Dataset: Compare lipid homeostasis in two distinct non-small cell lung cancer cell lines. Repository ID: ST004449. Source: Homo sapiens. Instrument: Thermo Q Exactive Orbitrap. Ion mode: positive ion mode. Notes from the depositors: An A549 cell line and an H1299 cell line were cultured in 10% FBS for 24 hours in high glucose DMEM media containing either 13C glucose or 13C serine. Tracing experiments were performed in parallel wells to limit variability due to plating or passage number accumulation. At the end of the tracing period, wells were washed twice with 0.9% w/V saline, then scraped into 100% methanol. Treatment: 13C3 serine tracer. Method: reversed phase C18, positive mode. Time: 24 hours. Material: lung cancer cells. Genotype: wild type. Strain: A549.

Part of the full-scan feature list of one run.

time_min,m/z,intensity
14.53,959.8828,2.2e5
14.53,529.4285,1.9e5
14.55,850.6317,7.0e5
14.55,837.5345,3.9e5
14.55,781.4577,3.8e5
14.55,636.6285,3.6e5
14.55,814.6957,3.3e5
14.55,340.0037,3.2e5
14.55,827.7131,3.2e5
14.55,929.8023,3.0e5
14.55,901.8020,2.7e5
14.55,379.3927,2.5e5
14.55,767.4433,2.0e5
14.56,697.6590,7.8e5
14.56,1871.5041,5.5e5
14.56,816.3423,4.7e5
14.56,349.2367,4.2e5
14.56,828.7169,4.1e5
14.56,329.1566,3.9e5
14.56,810.7092,3.7e5
14.56,736.4022,3.6e5
14.56,765.4265,3.5e5
14.56,817.5649,3.3e5
14.56,430.8877,3.0e5
14.56,360.3620,3.0e5
14.56,1869.5052,2.8e5
14.56,922.3861,2.4e5
14.56,808.7014,2.3e5
14.56,783.4386,2.2e5
14.56,767.6927,2.1e5
14.56,443.2247,1.9e5
14.57,850.7017,1.0e6
14.57,848.6924,6.7e5
14.57,371.1617,3.8e5
14.57,669.5423,3.0e5
14.57,664.5879,2.7e5
14.57,874.7842,2.2e5
14.59,535.5446,2.1e5
14.60,367.3200,4.6e5
14.62,949.2817,2.5e5
